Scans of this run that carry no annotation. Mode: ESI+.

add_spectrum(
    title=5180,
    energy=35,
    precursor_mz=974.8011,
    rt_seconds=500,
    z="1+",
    mz=[599.502, 877.732, 629.478, 261.222, 617.510, 769.590, 834.660, 974.788, 843.376, 264.268],
    intensity=[100, 87, 77, 70, 67, 67, 66, 62, 62, 61]
)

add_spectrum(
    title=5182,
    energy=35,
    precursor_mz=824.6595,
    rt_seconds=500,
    mz=[491.375, 814.173, 184.074, 507.372, 603.539, 109.101, 465.359, 577.519, 353.117, 449.975],
    intensity=[100, 85, 83, 77, 73, 73, 71, 66, 61, 58]
)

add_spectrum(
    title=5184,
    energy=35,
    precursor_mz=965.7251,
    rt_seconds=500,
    mz=[965.711, 880.747, 133.086, 494.394, 318.235, 688.582, 220.232, 109.101, 97.101, 111.018],
    intensity=[100, 16, 14, 11, 11, 10, 10, 9, 6, 5]
)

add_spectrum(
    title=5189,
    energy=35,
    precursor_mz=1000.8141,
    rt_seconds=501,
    mz=[820.031, 659.413, 492.107, 352.014, 334.283, 355.293, 270.176, 99.948, 101.894],
    intensity=[100, 92, 90, 89, 82, 78, 77, 54, 47]
)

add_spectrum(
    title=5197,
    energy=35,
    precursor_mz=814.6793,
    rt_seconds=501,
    mz=[184.074, 185.077, 186.078, 125.000, 814.681, 89.060, 133.086, 187.081, 177.113],
    intensity=[100, 28, 21, 8, 4, 4, 3, 2, 2]
)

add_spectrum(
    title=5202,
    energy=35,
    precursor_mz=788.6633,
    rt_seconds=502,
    mz=[184.074, 185.077, 186.078, 125.000, 86.096, 133.086],
    intensity=[100, 23, 18, 7, 7, 3]
)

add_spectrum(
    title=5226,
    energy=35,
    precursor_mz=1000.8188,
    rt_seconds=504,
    mz=[680.949, 470.569, 281.332, 193.053, 614.799, 297.876, 184.870, 445.794, 488.144, 143.031],
    intensity=[100, 99, 95, 93, 93, 86, 83, 83, 80, 65]
)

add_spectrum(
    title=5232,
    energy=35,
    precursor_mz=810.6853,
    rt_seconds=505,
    mz=[184.073, 537.380, 511.366, 363.019, 388.756, 443.783, 371.183, 286.339, 180.860, 107.889],
    intensity=[100, 36, 30, 23, 21, 20, 20, 17, 16, 14]
)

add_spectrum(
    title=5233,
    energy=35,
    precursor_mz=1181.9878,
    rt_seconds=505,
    mz=[615.497, 589.481, 1024.992, 1178.368, 712.372, 386.782, 1093.558],
    intensity=[100, 50, 2, 2, 2, 2, 2]
)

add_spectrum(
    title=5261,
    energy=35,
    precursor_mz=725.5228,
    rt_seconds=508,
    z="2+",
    mz=[173.460, 133.086, 177.112, 221.139, 1168.850, 367.337, 341.342, 368.340, 1133.933, 765.153],
    intensity=[100, 77, 29, 21, 13, 13, 12, 10, 9, 9]
)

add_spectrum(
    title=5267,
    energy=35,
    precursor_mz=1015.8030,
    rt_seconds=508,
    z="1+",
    mz=[694.613, 804.141, 385.096, 944.478, 412.869, 504.818, 464.502, 742.628, 540.077, 527.810],
    intensity=[100, 97, 94, 94, 93, 86, 85, 84, 82, 80]
)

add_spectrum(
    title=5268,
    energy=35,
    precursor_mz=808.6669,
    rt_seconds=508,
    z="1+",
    mz=[537.379, 184.073, 603.536, 511.362, 339.291, 577.518, 425.944, 383.287, 170.118, 95.086],
    intensity=[100, 96, 80, 76, 50, 50, 48, 46, 46, 40]
)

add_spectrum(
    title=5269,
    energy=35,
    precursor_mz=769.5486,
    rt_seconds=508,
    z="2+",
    mz=[133.086, 628.603, 177.112, 173.458, 610.593, 221.139, 769.547, 147.359, 761.035, 262.254],
    intensity=[100, 67, 55, 46, 45, 38, 28, 21, 18, 18]
)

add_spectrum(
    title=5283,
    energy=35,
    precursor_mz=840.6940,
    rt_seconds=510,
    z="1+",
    mz=[617.269, 490.881, 425.284, 281.762, 345.047, 783.468, 254.280, 137.007, 119.864, 126.899],
    intensity=[100, 87, 85, 82, 79, 79, 73, 56, 56, 55]
)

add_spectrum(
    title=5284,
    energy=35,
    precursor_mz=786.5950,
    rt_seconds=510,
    mz=[184.074, 185.077, 125.000, 86.096, 549.490, 786.597],
    intensity=[100, 13, 7, 6, 5, 3]
)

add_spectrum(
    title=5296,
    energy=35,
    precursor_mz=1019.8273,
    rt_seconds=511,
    mz=[678.230, 614.016, 391.461, 601.247, 540.695, 247.991, 241.805],
    intensity=[100, 95, 94, 91, 87, 78, 75]
)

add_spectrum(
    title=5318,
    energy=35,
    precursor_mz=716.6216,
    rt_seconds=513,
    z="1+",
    mz=[369.356, 147.118, 161.134, 135.118, 95.086, 109.102, 175.150, 149.134, 369.328, 215.181],
    intensity=[100, 11, 10, 6, 5, 5, 5, 4, 3, 3]
)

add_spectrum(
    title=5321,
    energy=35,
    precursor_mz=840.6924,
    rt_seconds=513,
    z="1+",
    mz=[319.811, 239.022, 297.199, 196.012, 151.150, 147.096, 103.049],
    intensity=[100, 95, 93, 86, 77, 70, 57]
)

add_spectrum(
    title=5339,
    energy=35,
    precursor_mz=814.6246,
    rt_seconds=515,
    mz=[184.074, 185.077, 125.000, 89.060, 133.086],
    intensity=[100, 12, 7, 4, 4]
)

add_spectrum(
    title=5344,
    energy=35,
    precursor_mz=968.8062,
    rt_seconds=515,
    mz=[575.504, 577.515, 177.112, 281.743, 389.993, 462.680, 135.117, 208.063, 169.983, 117.092],
    intensity=[100, 66, 60, 57, 56, 56, 53, 48, 44, 42]
)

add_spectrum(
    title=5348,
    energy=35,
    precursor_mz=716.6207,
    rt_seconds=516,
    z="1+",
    mz=[369.356, 147.118, 161.134, 135.118, 175.150, 109.102, 95.086, 243.213, 149.134, 369.328],
    intensity=[100, 12, 10, 7, 5, 5, 5, 4, 4, 3]
)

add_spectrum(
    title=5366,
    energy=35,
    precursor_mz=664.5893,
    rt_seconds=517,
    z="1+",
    mz=[496.270, 608.395, 440.207, 495.269, 552.334, 383.142, 384.146, 327.078, 439.206, 551.327],
    intensity=[100, 74, 64, 58, 50, 42, 39, 37, 36, 30]
)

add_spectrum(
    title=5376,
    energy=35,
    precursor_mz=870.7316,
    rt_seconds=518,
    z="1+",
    mz=[523.473, 439.343, 561.452, 589.486, 479.374, 95.086, 870.733, 685.321, 791.520, 422.858],
    intensity=[100, 64, 40, 39, 32, 22, 19, 19, 17, 17]
)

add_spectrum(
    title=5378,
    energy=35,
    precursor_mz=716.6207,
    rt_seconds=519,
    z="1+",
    mz=[369.356, 147.118, 161.134, 135.118, 95.086, 109.102, 175.150, 149.134, 243.213, 121.102],
    intensity=[100, 13, 10, 7, 6, 6, 5, 4, 4, 4]
)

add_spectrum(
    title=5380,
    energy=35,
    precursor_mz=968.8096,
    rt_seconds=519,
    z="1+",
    mz=[133.086, 575.504, 717.503, 190.115, 225.278, 169.120, 126.906, 117.866, 110.092],
    intensity=[100, 90, 90, 85, 68, 68, 63, 57, 46]
)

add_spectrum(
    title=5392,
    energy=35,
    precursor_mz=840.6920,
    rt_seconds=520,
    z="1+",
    mz=[775.375, 619.365, 327.659, 273.697, 394.156, 459.069, 437.896, 165.131, 136.971, 115.909],
    intensity=[100, 94, 91, 81, 80, 78, 78, 67, 53, 49]
)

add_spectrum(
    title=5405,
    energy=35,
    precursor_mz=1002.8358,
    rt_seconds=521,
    mz=[577.519, 428.308, 317.393, 326.142, 121.101, 305.766, 214.195, 198.112, 114.867, 129.096],
    intensity=[100, 72, 71, 69, 64, 63, 61, 57, 49, 49]
)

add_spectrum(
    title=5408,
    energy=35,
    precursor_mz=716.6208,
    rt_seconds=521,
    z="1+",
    mz=[369.356, 161.134, 147.118, 135.118, 109.102, 89.060, 133.087, 95.086, 243.213, 149.134],
    intensity=[100, 10, 7, 7, 6, 5, 5, 5, 4, 4]
)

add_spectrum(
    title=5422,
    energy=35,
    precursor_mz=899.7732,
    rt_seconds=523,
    mz=[368.301, 571.494, 366.399, 681.123, 205.081, 260.984, 548.088, 147.893, 125.960],
    intensity=[100, 99, 95, 94, 94, 84, 82, 74, 61]
)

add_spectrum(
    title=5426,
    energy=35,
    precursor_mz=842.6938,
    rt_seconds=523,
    mz=[434.740, 336.299, 133.086, 107.053],
    intensity=[100, 94, 67, 47]
)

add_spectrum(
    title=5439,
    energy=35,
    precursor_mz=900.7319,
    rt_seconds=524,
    mz=[761.684, 684.126, 736.003, 369.350, 310.924, 340.708, 342.052, 109.101, 144.048, 124.948],
    intensity=[100, 86, 85, 85, 84, 79, 77, 69, 64, 61]
)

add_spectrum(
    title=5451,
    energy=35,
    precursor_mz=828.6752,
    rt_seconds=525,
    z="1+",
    mz=[184.074, 504.379, 502.363, 125.000, 503.375, 812.716, 315.177, 352.178, 303.727, 217.205],
    intensity=[100, 6, 5, 4, 4, 4, 4, 3, 3, 3]
)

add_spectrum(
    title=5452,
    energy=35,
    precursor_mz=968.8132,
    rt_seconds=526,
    mz=[601.522, 575.503, 577.524, 874.085, 785.988, 133.086, 691.344, 454.147, 408.024, 119.085],
    intensity=[100, 78, 61, 58, 55, 52, 51, 50, 49, 41]
)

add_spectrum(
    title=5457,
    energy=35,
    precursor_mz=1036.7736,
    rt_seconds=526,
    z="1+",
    mz=[394.940, 494.949, 243.207, 520.582, 322.033, 198.111, 312.176, 445.406, 349.098, 326.658],
    intensity=[100, 99, 87, 87, 85, 84, 81, 80, 77, 75]
)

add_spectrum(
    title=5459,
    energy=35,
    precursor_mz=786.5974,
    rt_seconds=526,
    mz=[184.074, 786.598, 185.077, 359.030, 577.520, 429.090, 628.325, 225.043, 445.369, 227.024],
    intensity=[100, 17, 13, 8, 8, 6, 5, 5, 5, 5]
)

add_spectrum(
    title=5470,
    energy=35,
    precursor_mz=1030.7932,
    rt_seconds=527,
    mz=[603.541, 345.313, 407.349, 392.739, 310.117, 423.856, 133.027, 116.140],
    intensity=[100, 88, 87, 84, 84, 83, 55, 50]
)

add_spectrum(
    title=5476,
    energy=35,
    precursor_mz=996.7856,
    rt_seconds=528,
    mz=[601.520, 928.730, 575.502, 606.634, 203.169, 177.112, 409.722, 238.103, 271.196, 232.945],
    intensity=[100, 91, 79, 71, 59, 59, 57, 56, 56, 52]
)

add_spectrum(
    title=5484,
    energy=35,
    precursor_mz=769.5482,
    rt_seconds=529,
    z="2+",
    mz=[133.086, 173.460, 177.112, 147.361, 221.139, 341.342, 147.352, 147.342, 385.369, 243.152],
    intensity=[100, 61, 47, 23, 18, 17, 15, 14, 14, 14]
)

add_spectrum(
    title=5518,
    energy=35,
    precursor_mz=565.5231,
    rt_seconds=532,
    mz=[310.311, 282.280, 281.296, 309.327, 299.306, 327.338, 547.557],
    intensity=[100, 99, 27, 24, 23, 22, 2]
)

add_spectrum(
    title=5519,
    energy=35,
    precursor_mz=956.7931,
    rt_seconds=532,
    mz=[629.478, 615.501, 277.216, 520.085, 199.148, 206.096, 283.026, 135.117, 267.174, 322.259],
    intensity=[100, 84, 50, 35, 34, 33, 32, 31, 30, 30]
)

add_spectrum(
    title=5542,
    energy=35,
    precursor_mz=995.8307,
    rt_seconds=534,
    mz=[833.665, 775.487, 970.969, 322.167, 658.004, 365.738, 417.821, 373.075, 932.774, 460.897],
    intensity=[100, 67, 62, 62, 56, 55, 54, 54, 53, 52]
)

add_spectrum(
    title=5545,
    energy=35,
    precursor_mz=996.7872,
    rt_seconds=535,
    mz=[575.502, 601.520, 204.759, 798.402, 856.292, 664.779, 292.200, 477.421, 121.101, 138.120],
    intensity=[100, 94, 58, 58, 56, 53, 52, 48, 43, 38]
)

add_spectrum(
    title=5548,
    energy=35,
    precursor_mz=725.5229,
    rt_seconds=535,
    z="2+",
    mz=[133.086, 173.462, 177.112, 221.138, 370.357, 369.353, 131.070, 341.342, 1124.818, 353.218],
    intensity=[100, 61, 57, 23, 18, 17, 15, 14, 11, 11]
)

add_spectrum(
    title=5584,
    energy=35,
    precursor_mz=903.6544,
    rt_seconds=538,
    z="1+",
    mz=[835.667, 652.601, 776.594, 146.982, 612.609, 588.472, 590.489, 275.200, 653.603, 614.484],
    intensity=[100, 63, 43, 8, 4, 2, 2, 2, 2, 2]
)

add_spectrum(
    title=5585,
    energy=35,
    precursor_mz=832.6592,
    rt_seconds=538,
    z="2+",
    mz=[832.654, 612.608, 173.462, 803.624, 613.612, 975.624, 976.628, 792.559, 630.618, 264.269],
    intensity=[100, 51, 48, 30, 29, 28, 23, 22, 20, 18]
)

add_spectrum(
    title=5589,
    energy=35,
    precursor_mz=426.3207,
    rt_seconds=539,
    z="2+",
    mz=[426.320, 417.315, 264.269, 198.968, 173.462, 180.957, 417.816, 240.031, 650.556, 528.313],
    intensity=[100, 24, 19, 18, 11, 9, 6, 5, 5, 5]
)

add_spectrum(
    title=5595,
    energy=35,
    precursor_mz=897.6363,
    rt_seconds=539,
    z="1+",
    mz=[897.637, 554.328, 198.968, 762.547, 180.957, 792.560, 748.533, 612.608, 162.947, 613.404],
    intensity=[100, 57, 23, 19, 10, 6, 4, 4, 3, 3]
)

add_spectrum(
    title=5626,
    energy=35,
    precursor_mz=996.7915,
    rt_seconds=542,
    mz=[834.521, 615.497, 623.290, 576.593, 437.705, 370.000, 743.769, 303.898, 395.437, 262.816],
    intensity=[100, 96, 95, 88, 85, 80, 77, 75, 74, 73]
)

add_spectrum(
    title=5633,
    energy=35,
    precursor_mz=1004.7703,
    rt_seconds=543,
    mz=[1004.762, 810.655, 769.595, 339.290, 504.404, 277.217, 259.716, 107.086, 147.029, 107.137],
    intensity=[100, 26, 21, 19, 14, 14, 13, 10, 10, 10]
)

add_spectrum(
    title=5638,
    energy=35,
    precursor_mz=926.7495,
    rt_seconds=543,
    mz=[578.519, 591.804, 549.490, 358.444, 700.588, 252.147, 443.695, 358.955, 95.086, 133.102],
    intensity=[100, 86, 75, 64, 64, 63, 62, 62, 58, 49]
)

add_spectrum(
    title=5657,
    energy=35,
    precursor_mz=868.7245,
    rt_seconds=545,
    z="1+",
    mz=[290.202, 853.529, 807.147, 139.162, 121.970],
    intensity=[100, 95, 85, 64, 59]
)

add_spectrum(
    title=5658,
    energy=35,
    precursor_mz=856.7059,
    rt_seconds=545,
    mz=[796.622, 394.655, 519.441, 596.388, 237.923, 245.302, 202.907, 160.037, 123.835],
    intensity=[100, 77, 77, 68, 63, 56, 54, 50, 39]
)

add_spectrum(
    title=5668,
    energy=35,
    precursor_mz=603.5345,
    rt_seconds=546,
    mz=[603.536, 83.086, 95.085, 81.070, 89.060, 97.101, 109.101, 121.101, 135.117, 133.086],
    intensity=[100, 16, 13, 13, 12, 10, 9, 9, 9, 7]
)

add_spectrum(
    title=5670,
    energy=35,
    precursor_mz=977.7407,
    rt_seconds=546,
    mz=[977.742, 695.489, 604.541, 602.521, 632.499, 603.533, 359.225, 813.648, 356.250, 375.215],
    intensity=[100, 10, 7, 7, 6, 6, 5, 5, 4, 4]
)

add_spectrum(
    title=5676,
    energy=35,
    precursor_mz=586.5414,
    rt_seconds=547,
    mz=[313.274, 551.504, 569.440, 133.086, 89.060, 95.085, 85.101, 239.237, 285.243, 371.230],
    intensity=[100, 71, 15, 15, 14, 9, 7, 6, 5, 5]
)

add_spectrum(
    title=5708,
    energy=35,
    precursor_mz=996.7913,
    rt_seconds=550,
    mz=[355.071, 359.029, 299.063, 429.090, 285.010, 601.518, 603.534, 577.521, 339.291, 345.175],
    intensity=[100, 75, 56, 54, 50, 41, 36, 28, 27, 22]
)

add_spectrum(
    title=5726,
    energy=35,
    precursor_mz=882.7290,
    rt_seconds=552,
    mz=[95.086, 290.212, 593.455, 505.389, 628.833, 485.216, 740.846, 432.723, 634.730, 429.293],
    intensity=[100, 71, 64, 62, 58, 57, 54, 54, 53, 52]
)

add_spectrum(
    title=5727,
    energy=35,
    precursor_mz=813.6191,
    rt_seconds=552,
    mz=[184.074, 813.625, 125.000],
    intensity=[100, 10, 5]
)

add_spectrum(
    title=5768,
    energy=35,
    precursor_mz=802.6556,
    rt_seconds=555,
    mz=[184.074, 503.374, 185.077, 603.536, 165.091, 339.290, 125.000, 393.301, 505.388, 123.081],
    intensity=[100, 42, 11, 7, 7, 6, 5, 3, 2, 2]
)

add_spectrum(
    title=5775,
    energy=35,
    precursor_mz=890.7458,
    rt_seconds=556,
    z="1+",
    mz=[823.662, 328.058, 842.424, 222.865, 177.859, 138.909, 111.949, 95.086],
    intensity=[100, 93, 83, 81, 80, 62, 51, 50]
)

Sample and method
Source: Homo sapiens
Mass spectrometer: Obitrap ID-X Tribrid
Run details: clinical group: deceased body donor; material: tibial bone; decomposition stage: Fresh; time: 2-10 days (fresh, pre-placement); method: reversed-phase C18, positive ESI, lipidomics
Data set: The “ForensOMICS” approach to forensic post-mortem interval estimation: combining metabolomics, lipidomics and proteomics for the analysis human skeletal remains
